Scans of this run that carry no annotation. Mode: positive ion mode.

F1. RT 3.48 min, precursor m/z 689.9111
mz_array: [89.0567, 102.0665, 117.0886, 123.0441, 131.0691, 133.0840, 146.0892, 175.0919, 177.1084, 211.0930, 221.1389, 239.1503, 252.0964, 255.2181, 265.1607, 283.1650, 512.9308, 525.2747, 540.0010, 546.3488, 554.3219, 562.2675, 582.0142, 602.0186, 613.3336, 622.0129, 687.3635, 688.3699]
intensity_array: [27, 12, 12, 9, 9, 100, 12, 14, 90, 12, 15, 7, 7, 7, 11, 7, 6, 7, 36, 6, 6, 9, 13, 33, 7, 26, 23, 21]

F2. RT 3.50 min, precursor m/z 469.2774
mz_array: [89.0572, 102.0666, 124.0816, 131.0701, 133.0845, 134.0887, 144.0817, 159.0979, 177.1098, 178.1162, 180.0997, 199.0909, 221.1339, 239.1448, 305.1553, 331.1700, 347.1626, 349.1823, 375.2013, 391.1916, 393.2066, 394.2121, 419.2215, 435.2110, 436.2026, 437.2328, 438.2352]
intensity_array: [35, 13, 8, 9, 100, 9, 10, 8, 65, 14, 8, 18, 13, 12, 12, 9, 13, 29, 9, 8, 42, 7, 7, 12, 6, 25, 8]

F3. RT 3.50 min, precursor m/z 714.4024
mz_array: [89.0567, 133.0848, 144.0755, 166.0887, 174.0755, 177.1086, 188.0967, 207.0626, 210.1154, 221.1322, 243.1201, 251.0877, 283.1701, 331.1687, 419.2262, 435.2108, 551.2935, 613.3403, 701.3770, 711.3858, 711.8909, 712.3881, 714.3932]
intensity_array: [2, 7, 3, 3, 1, 5, 3, 1, 1, 2, 1, 2, 1, 1, 1, 1, 1, 1, 1, 4, 3, 3, 100]

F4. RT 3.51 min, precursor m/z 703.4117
mz_array: [89.0608, 113.0568, 117.0934, 131.0687, 132.0752, 133.0840, 134.0901, 144.0775, 155.0964, 166.0843, 177.1095, 180.0969, 188.1020, 201.1103, 221.1324, 232.1304, 243.1225, 265.1594, 283.1704, 287.1506, 331.1622, 435.2034, 479.2246, 569.3182, 613.3383, 622.0388, 639.3455, 644.0095]
intensity_array: [26, 5, 6, 13, 6, 100, 5, 8, 5, 6, 62, 12, 9, 7, 29, 5, 5, 10, 9, 5, 6, 5, 5, 6, 7, 6, 6, 9]

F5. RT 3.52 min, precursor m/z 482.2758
mz_array: [89.0596, 90.0632, 131.0697, 133.0837, 134.0873, 177.1108, 178.1165, 199.0898, 207.0529, 221.1370, 233.0702, 251.0802, 277.0866, 303.1377, 305.1518, 309.1820, 321.1142, 349.1807, 350.1792, 393.2054, 419.2214, 435.2167, 437.2242, 438.2281]
intensity_array: [37, 8, 10, 100, 19, 71, 9, 8, 8, 27, 11, 21, 12, 8, 22, 8, 12, 12, 8, 27, 10, 8, 25, 8]

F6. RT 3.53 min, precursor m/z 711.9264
mz_array: [87.0456, 89.0588, 113.0588, 117.0924, 120.0751, 124.0793, 131.0676, 133.0846, 134.0881, 146.0933, 157.0161, 166.0857, 175.0753, 175.0943, 177.1096, 178.1127, 187.1067, 219.1196, 220.0790, 221.1362, 251.0957, 283.1697, 291.1652, 364.1301, 419.2269, 435.2074, 507.2813, 710.2285]
intensity_array: [6, 25, 12, 6, 4, 8, 8, 100, 12, 5, 4, 6, 5, 9, 55, 5, 4, 7, 4, 13, 4, 7, 4, 4, 4, 5, 5, 4]

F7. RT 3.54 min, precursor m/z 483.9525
mz_array: [87.0425, 89.0589, 90.0651, 133.0848, 134.0884, 135.0879, 175.0906, 177.1089, 178.1137, 184.0686, 188.1000, 199.0907, 221.1369, 239.1469, 287.1372, 303.1425, 305.1484, 309.1886, 349.1823, 375.1954, 393.2039, 419.2270, 435.2129, 437.2298, 438.2380, 463.2531, 481.2555, 482.2624]
intensity_array: [14, 37, 10, 100, 12, 6, 6, 81, 7, 6, 7, 12, 17, 5, 6, 6, 9, 7, 23, 6, 27, 14, 6, 29, 10, 9, 30, 7]

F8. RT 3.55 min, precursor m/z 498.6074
mz_array: [89.0573, 133.0847, 175.0937, 177.1111, 181.0357, 183.0803, 188.0995, 196.0834, 199.0920, 207.0501, 218.0980, 221.1379, 233.0678, 240.1098, 251.0779, 277.0931, 303.1086, 375.1920, 481.2553, 496.5940, 496.9305, 498.6002]
intensity_array: [18, 95, 16, 58, 23, 14, 19, 25, 23, 46, 16, 21, 46, 29, 51, 56, 19, 15, 32, 59, 45, 100]

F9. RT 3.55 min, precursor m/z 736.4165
mz_array: [89.0565, 117.0863, 129.1003, 131.0681, 133.0824, 144.0749, 166.0880, 175.0968, 177.1099, 188.1036, 201.1077, 210.1148, 221.1358, 265.1647, 283.1688, 375.1915, 430.3246, 431.3248, 569.3017, 622.0126, 657.3818, 683.3655, 733.3987, 733.9017, 734.4028, 734.9114, 736.4063]
intensity_array: [1, 1, 1, 1, 11, 4, 3, 1, 10, 2, 1, 1, 3, 1, 2, 1, 1, 1, 1, 2, 1, 1, 5, 3, 2, 1, 100]

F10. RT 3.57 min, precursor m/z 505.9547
mz_array: [89.0592, 133.0842, 134.0872, 138.0302, 144.0750, 161.0643, 166.0880, 174.0719, 177.1091, 178.1135, 188.0998, 196.0809, 199.0941, 207.0515, 221.1373, 233.0641, 243.1170, 251.0785, 287.1421, 321.1185, 331.1686, 375.2018, 435.2110, 479.2383, 481.2552]
intensity_array: [19, 100, 9, 8, 11, 8, 11, 15, 80, 12, 7, 15, 9, 18, 39, 10, 10, 18, 7, 9, 11, 11, 7, 8, 21]

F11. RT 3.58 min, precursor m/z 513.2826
mz_array: [89.0590, 133.0835, 138.0303, 144.0747, 160.0448, 166.0882, 177.1116, 178.1118, 182.0549, 188.1006, 189.0415, 207.0505, 210.1117, 221.1358, 233.0668, 251.0761, 277.0902, 375.1958, 511.2674, 511.6047, 513.2765]
intensity_array: [11, 29, 6, 13, 6, 10, 23, 6, 7, 12, 8, 11, 7, 8, 18, 23, 21, 9, 48, 55, 100]

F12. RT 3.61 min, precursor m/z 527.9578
mz_array: [89.0583, 133.0834, 144.0744, 166.0892, 177.1101, 188.1022, 207.0514, 221.1358, 233.0661, 251.0753, 277.0922, 525.2822, 525.9468, 526.2813, 527.9518]
intensity_array: [4, 18, 8, 6, 16, 4, 5, 4, 5, 8, 8, 4, 40, 39, 100]

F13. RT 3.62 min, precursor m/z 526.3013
mz_array: [89.0600, 133.0851, 138.0328, 144.0760, 166.0880, 174.0732, 177.1101, 182.0552, 188.1013, 196.0857, 199.0896, 207.0511, 210.1146, 221.1374, 233.0655, 240.1092, 251.0796, 277.0929, 321.1179, 479.2368, 511.2713]
intensity_array: [17, 100, 20, 48, 36, 17, 97, 17, 19, 20, 17, 19, 20, 29, 23, 20, 35, 53, 16, 15, 20]

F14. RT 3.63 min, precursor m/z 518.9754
mz_array: [89.0595, 131.0682, 133.0839, 144.0737, 166.0859, 174.0710, 177.1096, 178.1149, 188.0982, 196.0843, 199.0910, 218.0990, 221.1355, 222.1395, 233.0672, 243.1185, 251.0797, 277.0938, 283.1741, 331.1704, 347.1657, 375.1912, 393.2068, 419.2197, 435.2145, 437.2340, 479.2474, 507.2729]
intensity_array: [26, 8, 100, 15, 9, 11, 50, 6, 16, 8, 9, 8, 25, 7, 10, 9, 10, 13, 10, 6, 10, 8, 7, 7, 7, 9, 8, 6]

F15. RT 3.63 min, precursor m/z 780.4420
mz_array: [87.0469, 89.0603, 133.0837, 144.0760, 166.0884, 175.0906, 177.1101, 178.1070, 180.0968, 188.1036, 201.0809, 201.1091, 210.1188, 219.1179, 221.1349, 232.1256, 265.1648, 283.1753, 287.1447, 309.1884, 393.1845, 463.2568, 523.2733, 595.3239, 777.4230, 777.9232, 778.4385, 780.4336]
intensity_array: [2, 4, 22, 6, 4, 2, 14, 2, 3, 3, 2, 3, 2, 2, 6, 3, 2, 4, 2, 3, 2, 2, 2, 2, 5, 3, 3, 100]

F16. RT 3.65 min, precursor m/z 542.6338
mz_array: [89.0599, 133.0838, 144.0762, 147.0354, 160.0468, 166.0886, 177.1106, 178.1147, 188.0996, 199.0925, 207.0494, 210.1158, 221.1345, 233.0663, 240.1091, 251.0783, 277.0911, 540.6221, 540.9556, 542.6263]
intensity_array: [3, 18, 8, 3, 3, 7, 12, 3, 6, 3, 3, 3, 6, 4, 3, 6, 7, 36, 35, 100]

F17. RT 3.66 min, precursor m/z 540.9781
mz_array: [89.0608, 133.0851, 138.0308, 144.0759, 152.0594, 160.0442, 166.0883, 174.0756, 177.1106, 188.1002, 196.0849, 204.0684, 207.0522, 218.0973, 221.1355, 233.0685, 240.1114, 251.0788, 277.0939, 525.2856]
intensity_array: [15, 100, 16, 44, 15, 14, 46, 24, 62, 46, 17, 16, 20, 16, 32, 27, 20, 27, 37, 18]

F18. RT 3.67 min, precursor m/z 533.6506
mz_array: [89.0601, 117.0901, 131.0694, 133.0850, 134.0892, 144.0761, 166.0860, 174.0736, 175.0952, 177.1100, 188.1004, 196.0843, 199.0930, 221.1352, 233.0697, 239.1472, 265.1620, 283.1703, 287.1413, 331.1710, 375.1918, 391.1859, 393.2039, 435.2129, 437.2310, 463.2484, 481.2568, 525.2803]
intensity_array: [21, 8, 10, 100, 11, 35, 11, 9, 10, 98, 10, 11, 12, 25, 11, 9, 9, 12, 10, 8, 8, 8, 10, 11, 8, 11, 14, 9]

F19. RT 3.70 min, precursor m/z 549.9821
mz_array: [89.0597, 133.0848, 134.0854, 144.0741, 152.0576, 166.0887, 177.1104, 178.1113, 188.1015, 196.0842, 199.0988, 221.1353, 243.1198, 251.0773, 277.0926, 283.1711, 287.1430, 309.1877, 331.1636, 391.1889, 393.2022, 419.2247, 435.2150, 437.2350, 463.2454, 479.2502, 481.2583]
intensity_array: [36, 100, 9, 20, 10, 25, 87, 9, 17, 12, 8, 29, 9, 9, 10, 17, 12, 11, 9, 9, 8, 10, 8, 8, 8, 8, 9]

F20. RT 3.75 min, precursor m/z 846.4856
mz_array: [89.0605, 133.0847, 134.0883, 144.0735, 166.0919, 175.0962, 177.1100, 178.1139, 188.1136, 210.1165, 221.1367, 254.1430, 274.1536, 283.1655, 287.1470, 321.1114, 325.0912, 449.1896, 466.1741, 503.6902, 554.2498, 622.0237, 842.4621, 843.4009, 843.4604, 843.9680, 844.4513, 846.4778]
intensity_array: [4, 27, 5, 11, 6, 6, 19, 6, 6, 8, 10, 4, 4, 5, 7, 6, 5, 5, 4, 4, 4, 5, 9, 4, 10, 10, 9, 100]

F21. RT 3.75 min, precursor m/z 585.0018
mz_array: [89.0587, 133.0834, 144.0764, 166.0881, 174.0697, 177.1101, 182.0573, 188.1016, 196.0865, 210.1151, 221.1380, 233.0688, 251.0764, 262.1235, 277.0939, 331.1694, 558.0129]
intensity_array: [23, 100, 43, 49, 17, 85, 21, 42, 16, 27, 33, 16, 21, 15, 16, 15, 24]

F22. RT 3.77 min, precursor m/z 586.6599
mz_array: [89.0577, 133.0846, 144.0757, 166.0881, 177.1108, 188.1012, 210.1136, 221.1374, 251.0796, 277.0955, 283.1697, 331.1750, 558.0111, 584.6475, 584.9829, 586.6544]
intensity_array: [2, 16, 10, 10, 15, 7, 3, 4, 3, 2, 2, 2, 5, 25, 20, 100]

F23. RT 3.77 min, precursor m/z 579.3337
mz_array: [87.0452, 89.0582, 102.0667, 124.0782, 133.0851, 134.0864, 144.0766, 152.0567, 166.0881, 174.0708, 177.1105, 178.1145, 188.1033, 196.0814, 199.0913, 210.1134, 221.1357, 277.0968, 283.1730, 287.1458, 375.1977, 393.2059, 419.2188, 435.2125, 463.2485, 481.2584, 525.2801, 551.2980]
intensity_array: [7, 24, 10, 9, 100, 10, 15, 8, 15, 14, 98, 9, 16, 7, 10, 10, 34, 7, 11, 9, 9, 8, 8, 8, 7, 9, 7, 7]

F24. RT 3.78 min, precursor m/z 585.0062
mz_array: [89.0601, 133.0844, 144.0762, 166.0875, 177.1101, 188.1017, 196.0851, 210.1145, 221.1350, 232.1281, 233.0732, 251.0777, 277.0943, 283.1707, 437.2326, 525.2859, 558.0096, 569.3060]
intensity_array: [29, 100, 65, 19, 79, 29, 17, 13, 29, 14, 14, 19, 15, 19, 14, 17, 37, 21]

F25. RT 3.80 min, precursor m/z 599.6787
mz_array: [89.0596, 131.0696, 133.0844, 144.0764, 166.0880, 177.1104, 182.0609, 188.1010, 210.1141, 221.1344, 232.1261, 251.0815, 277.0924, 283.1727]
intensity_array: [18, 9, 100, 45, 46, 66, 9, 43, 17, 20, 13, 9, 15, 14]

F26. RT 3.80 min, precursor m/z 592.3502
mz_array: [89.0601, 133.0850, 134.0882, 144.0768, 152.0552, 166.0866, 175.0983, 177.1108, 178.1131, 188.1028, 199.0918, 210.1138, 221.1363, 243.1201, 265.1590, 283.1735, 287.1413, 303.1411, 331.1681, 349.1796, 435.2116, 437.2317, 479.2434, 481.2556, 523.2768, 525.2859, 551.2972, 569.3113]
intensity_array: [23, 100, 9, 33, 7, 14, 5, 83, 5, 13, 8, 5, 29, 8, 5, 8, 5, 6, 11, 9, 6, 8, 6, 8, 5, 12, 6, 10]

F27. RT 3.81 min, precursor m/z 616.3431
mz_array: [89.0571, 133.0842, 144.0772, 177.1111, 188.1025, 210.1132, 221.1346, 243.1153, 251.0778, 252.0794, 283.1721, 303.1382, 540.0007, 613.3376, 614.0014, 614.3289, 614.6698, 616.3413]
intensity_array: [7, 42, 11, 51, 23, 16, 9, 13, 11, 7, 10, 7, 8, 9, 27, 32, 18, 100]

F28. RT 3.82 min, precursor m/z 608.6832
mz_array: [89.0600, 124.0785, 133.0855, 144.0728, 146.0921, 166.0929, 177.1114, 178.1151, 180.1010, 188.0998, 196.0857, 199.0904, 210.1160, 221.1351, 232.1243, 243.1202, 283.1753, 309.1861, 317.1475, 330.0933, 349.1768, 391.1899, 393.2049, 437.2306, 481.2582, 507.2790, 525.2831, 569.3089]
intensity_array: [28, 9, 100, 23, 8, 14, 85, 12, 9, 31, 8, 10, 11, 20, 11, 13, 16, 12, 8, 10, 9, 8, 13, 9, 13, 10, 14, 11]

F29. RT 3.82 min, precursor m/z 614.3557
mz_array: [89.0601, 133.0839, 138.0317, 144.0763, 160.0434, 166.0903, 177.1102, 188.1021, 210.1135, 221.1337, 232.1266, 254.1413, 265.1603, 283.1713, 375.1925, 507.2691]
intensity_array: [19, 100, 13, 67, 14, 43, 87, 55, 27, 30, 12, 13, 13, 16, 12, 11]

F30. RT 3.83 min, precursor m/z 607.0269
mz_array: [89.0594, 102.0663, 124.0817, 131.0688, 133.0847, 134.0878, 144.0764, 166.0875, 174.0677, 177.1107, 178.1143, 180.0979, 188.0992, 196.0853, 199.0933, 210.1187, 221.1379, 243.1212, 277.0931, 283.1759, 357.1783, 375.1941, 437.2360, 479.2397, 481.2554, 551.3036, 567.2941, 569.3096]
intensity_array: [25, 8, 7, 12, 100, 12, 23, 23, 13, 82, 12, 8, 9, 7, 9, 8, 42, 7, 7, 14, 7, 12, 8, 7, 6, 7, 7, 8]

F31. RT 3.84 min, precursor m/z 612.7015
mz_array: [89.0593, 133.0846, 144.0760, 166.0884, 175.0935, 177.1106, 178.1101, 188.1024, 199.0949, 210.1130, 221.1366, 232.1298, 233.0685, 239.1472, 251.0807, 277.0936, 283.1742, 287.1440, 331.1678, 375.1931, 419.2193, 567.2978]
intensity_array: [20, 98, 24, 18, 20, 100, 10, 30, 10, 11, 31, 12, 8, 11, 9, 13, 22, 10, 10, 8, 15, 11]

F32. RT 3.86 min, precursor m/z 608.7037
mz_array: [87.0449, 89.0608, 102.0671, 111.0678, 115.0757, 117.0899, 131.0700, 133.0846, 134.0899, 142.0919, 144.0765, 155.0998, 159.0990, 166.0921, 168.1098, 175.0958, 177.1110, 178.1110, 180.1002, 207.0520, 221.1369, 239.1507, 277.0921, 285.0927, 330.0978, 357.1758, 358.1870, 410.1945]
intensity_array: [9, 44, 15, 3, 4, 6, 7, 100, 4, 4, 3, 4, 3, 3, 3, 3, 34, 3, 6, 3, 12, 4, 4, 3, 4, 4, 11, 3]

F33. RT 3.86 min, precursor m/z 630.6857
mz_array: [89.0612, 133.0848, 144.0762, 166.0896, 177.1134, 188.1011, 193.0611, 210.1162, 218.0962, 221.1367, 265.1622, 277.0916, 283.1758, 331.1737, 628.6812, 629.0176, 630.6838]
intensity_array: [12, 52, 13, 26, 57, 29, 7, 16, 8, 15, 8, 6, 7, 11, 23, 21, 100]

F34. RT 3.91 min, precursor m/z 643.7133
mz_array: [89.0598, 102.0702, 131.0685, 133.0849, 144.0760, 166.0936, 177.0878, 177.1120, 178.1145, 199.0943, 220.0835, 221.1357, 243.1195, 283.1786, 293.0725, 303.1399, 307.0915, 325.1060, 331.1805, 351.0868, 393.2029, 437.2286, 540.0002, 595.3173, 602.0196, 603.0107, 613.3318, 622.0458]
intensity_array: [25, 9, 10, 100, 25, 9, 13, 64, 9, 11, 9, 28, 11, 9, 9, 10, 12, 51, 9, 12, 9, 15, 10, 9, 67, 13, 8, 12]

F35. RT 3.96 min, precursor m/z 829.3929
mz_array: [146.0583, 163.0374, 209.0813, 222.1561, 250.1201, 250.1537, 251.1559, 252.1623, 293.0962, 293.1241, 310.1919, 312.1955, 338.1856, 339.1920, 356.1964, 357.1983, 429.1823, 474.2010, 475.2089, 622.0378, 723.3537, 811.3735, 829.3857]
intensity_array: [6, 2, 2, 2, 7, 100, 11, 3, 2, 4, 10, 3, 15, 2, 9, 3, 2, 3, 3, 2, 6, 2, 9]

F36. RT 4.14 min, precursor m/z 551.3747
mz_array: [126.0915, 166.0855, 227.1557, 299.1727, 300.1816, 301.1882, 302.1936, 424.2594, 425.2640, 426.2734, 427.2779, 428.2772, 549.3425]
intensity_array: [3, 2, 3, 42, 100, 62, 13, 9, 16, 80, 21, 4, 16]

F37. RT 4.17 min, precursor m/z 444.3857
mz_array: [107.0521, 107.0879, 126.0937, 161.1333, 172.0812, 226.0574, 255.0768, 255.2104, 269.1735, 271.1591, 321.2209, 444.3839]
intensity_array: [5, 5, 7, 8, 5, 6, 10, 8, 5, 7, 7, 100]

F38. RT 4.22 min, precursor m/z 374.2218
mz_array: [131.0903, 187.0096, 191.9780, 206.0959, 220.1011, 221.0098, 221.1039, 222.1098, 229.9174, 235.0687, 235.1233, 236.1255, 243.9347, 247.9333, 249.1395, 250.1461, 251.1478, 252.9337, 254.9333, 269.9406, 270.9641, 271.9358, 286.9359, 289.9882, 331.0259, 354.2094]
intensity_array: [6, 3, 4, 3, 21, 3, 19, 6, 3, 5, 25, 9, 4, 11, 47, 100, 16, 3, 4, 3, 3, 6, 3, 3, 3, 3]

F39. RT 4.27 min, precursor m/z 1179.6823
mz_array: [177.1614, 187.1484, 201.1652, 235.1309, 247.1671, 249.1459, 259.1672, 391.2982, 392.3022, 405.2778, 407.2927, 409.3089, 419.2912, 420.2975, 435.2899, 437.3032, 438.3083, 451.2799, 453.2984, 454.3055, 455.3144, 456.3174, 469.2918, 471.3113, 481.2949, 482.2972, 499.3048, 501.3217]
intensity_array: [12, 36, 36, 18, 14, 14, 13, 36, 13, 13, 13, 36, 25, 14, 39, 99, 32, 18, 62, 18, 100, 25, 12, 31, 61, 15, 17, 11]

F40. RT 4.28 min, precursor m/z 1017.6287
mz_array: [119.0837, 161.1364, 173.1297, 187.1469, 189.1300, 189.1636, 201.1631, 203.1796, 213.1605, 235.1315, 247.1717, 249.1514, 391.2989, 392.3009, 409.3090, 410.3048, 419.3000, 435.2858, 437.3029, 438.3129, 451.2820, 453.3053, 455.3151, 456.3183, 471.3103, 473.3265, 481.2946, 499.3088]
intensity_array: [16, 15, 15, 58, 16, 29, 56, 19, 15, 31, 18, 17, 56, 30, 52, 19, 29, 37, 100, 22, 29, 41, 87, 20, 32, 17, 67, 26]

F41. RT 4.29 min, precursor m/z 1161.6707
mz_array: [173.1309, 187.1459, 191.1420, 191.1790, 201.1639, 235.1333, 259.1666, 389.2834, 391.2983, 393.3188, 407.2976, 409.3118, 417.2733, 419.2942, 423.2874, 435.2895, 436.2856, 437.3036, 438.3050, 451.2871, 453.2961, 455.3147, 456.3188, 463.2814, 465.2936, 481.2968, 482.2938, 643.3491]
intensity_array: [30, 42, 19, 21, 31, 35, 30, 22, 55, 18, 17, 17, 21, 32, 17, 45, 23, 100, 42, 19, 63, 79, 50, 22, 25, 55, 17, 20]

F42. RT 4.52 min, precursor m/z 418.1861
mz_array: [109.1004, 119.0481, 130.0652, 131.0740, 167.0696, 176.1598, 184.1149, 187.0752, 191.1201, 229.0783, 230.0812, 230.1234, 243.0893, 244.0964, 245.0972, 246.1179, 274.1110, 287.1127, 289.1285, 290.1310, 295.1579]
intensity_array: [4, 7, 28, 2, 2, 2, 4, 3, 2, 2, 2, 3, 4, 100, 16, 3, 3, 3, 59, 10, 2]

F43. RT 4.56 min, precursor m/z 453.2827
mz_array: [121.0669, 130.0681, 131.0923, 160.0423, 160.1273, 168.0938, 188.0742, 209.0798, 215.1426, 225.1605, 227.1486, 242.0234, 267.1179, 285.0722, 296.1952, 310.1273, 351.2493, 352.2729, 375.2560, 393.2603, 432.2223, 433.2290, 435.2064, 450.2232, 451.2394, 453.2802]
intensity_array: [6, 6, 4, 5, 5, 4, 5, 4, 4, 4, 5, 4, 8, 5, 4, 5, 21, 5, 7, 8, 5, 6, 6, 6, 4, 100]

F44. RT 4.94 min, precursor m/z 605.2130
mz_array: [178.0847, 315.0481, 316.0620, 339.2165, 406.0937, 462.1161, 479.1128, 480.1299, 481.1307, 482.1411, 605.2163]
intensity_array: [3, 12, 2, 4, 6, 2, 7, 100, 27, 5, 4]

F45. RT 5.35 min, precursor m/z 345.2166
mz_array: [85.0276, 133.0798, 145.0736, 146.0560, 147.0557, 156.0782, 170.0654, 172.0395, 184.0728, 187.0885, 188.0319, 198.0594, 199.0877, 200.1013, 201.0665, 201.1005, 205.0583, 206.0648, 207.0865, 216.0616, 219.0754, 220.0858, 240.2325, 282.1871, 284.1978, 285.1966, 286.1943, 345.2214]
intensity_array: [15, 7, 5, 21, 16, 7, 14, 12, 30, 10, 6, 5, 11, 5, 23, 13, 15, 7, 11, 18, 19, 7, 6, 12, 44, 100, 14, 19]

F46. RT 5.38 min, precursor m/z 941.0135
mz_array: [129.1022, 136.0726, 143.1155, 181.0972, 187.1069, 188.1119, 209.0927, 242.1866, 243.1357, 244.0898, 259.0898, 268.1613, 298.1387, 299.1432, 300.1546, 316.1513, 317.1507, 317.1823, 410.2411, 428.2467, 499.2918, 607.2702, 646.3539, 833.4427, 849.3950]
intensity_array: [15, 2, 2, 4, 100, 8, 12, 5, 3, 2, 4, 3, 8, 3, 4, 7, 3, 2, 3, 5, 6, 2, 3, 3, 2]

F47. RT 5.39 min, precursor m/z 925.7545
mz_array: [129.1018, 136.0759, 143.1215, 167.0819, 187.1068, 188.1154, 209.0895, 244.0959, 298.1381, 316.1433, 327.1933, 343.1595, 359.1606, 428.2490, 436.1723, 465.1591, 466.2257, 472.2904, 473.3155, 481.2651, 500.2817, 572.3267, 612.3676, 683.4095, 706.3638, 835.3762, 922.0209, 923.0128]
intensity_array: [13, 4, 4, 3, 100, 9, 11, 6, 7, 3, 3, 4, 3, 4, 3, 4, 3, 4, 4, 4, 4, 3, 3, 3, 4, 4, 7, 6]

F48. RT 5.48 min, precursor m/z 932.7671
mz_array: [102.0519, 129.1034, 141.1040, 143.1161, 181.0966, 182.0989, 187.1074, 188.1138, 189.1141, 201.0900, 209.0946, 227.0874, 244.0892, 298.1370, 313.2189, 316.1251, 316.1551, 330.1248, 367.1536, 416.4821, 428.2389, 429.2509, 499.2923, 500.2863, 503.3729, 612.3669, 720.3544, 739.3486]
intensity_array: [6, 11, 5, 4, 5, 4, 100, 10, 5, 7, 6, 4, 9, 10, 4, 4, 5, 4, 4, 4, 4, 4, 10, 5, 4, 6, 5, 4]

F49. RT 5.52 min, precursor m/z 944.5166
mz_array: [86.0975, 129.1011, 155.1200, 185.1279, 201.1226, 202.1276, 209.0939, 214.1253, 217.0850, 225.1145, 242.1871, 284.1023, 312.1548, 331.0879, 428.2542, 475.0945, 490.2382, 490.2678, 491.2965, 499.2865, 500.2113, 543.3080, 670.3915, 692.3625, 732.5762, 942.4984]
intensity_array: [8, 17, 5, 5, 100, 6, 8, 6, 5, 4, 11, 4, 4, 4, 5, 4, 4, 4, 4, 7, 5, 4, 4, 4, 4, 4]

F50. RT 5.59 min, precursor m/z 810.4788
mz_array: [81.0751, 109.1026, 121.1033, 149.1332, 156.0736, 178.0829, 184.0725, 196.0960, 201.1680, 203.1781, 205.2000, 207.1732, 247.1628, 249.0468, 301.2208, 354.1185, 355.1168, 356.1202, 372.1278, 373.1265, 381.2301, 417.0974, 439.3593, 499.2097, 537.2291, 589.2482, 775.3164, 810.4805]
intensity_array: [6, 7, 5, 11, 6, 10, 6, 31, 5, 12, 9, 5, 7, 6, 6, 100, 12, 7, 25, 7, 5, 6, 10, 5, 6, 6, 6, 42]

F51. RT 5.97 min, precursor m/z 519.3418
mz_array: [100.0735, 107.0493, 141.0656, 142.0666, 174.1033, 236.2387, 252.1295, 395.2242, 413.2315, 414.2425, 417.3083, 418.3084, 431.2483, 432.2517, 433.2542, 435.2434, 449.2550, 472.3221, 486.4037, 500.3576, 517.3486, 519.3423]
intensity_array: [11, 6, 100, 10, 6, 6, 5, 11, 30, 12, 12, 8, 35, 11, 6, 5, 21, 6, 6, 5, 16, 96]

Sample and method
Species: Homo sapiens and Solanum lycopersicum mixture
Instrument: maXis
Preparation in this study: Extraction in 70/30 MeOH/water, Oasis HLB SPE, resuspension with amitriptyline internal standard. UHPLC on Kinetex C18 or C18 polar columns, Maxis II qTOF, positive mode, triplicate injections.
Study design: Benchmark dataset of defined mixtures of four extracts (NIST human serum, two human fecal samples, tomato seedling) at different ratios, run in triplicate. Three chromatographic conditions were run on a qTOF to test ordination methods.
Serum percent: 20
Extract: 70/30 methanol/water, SPE Oasis HLB
Material: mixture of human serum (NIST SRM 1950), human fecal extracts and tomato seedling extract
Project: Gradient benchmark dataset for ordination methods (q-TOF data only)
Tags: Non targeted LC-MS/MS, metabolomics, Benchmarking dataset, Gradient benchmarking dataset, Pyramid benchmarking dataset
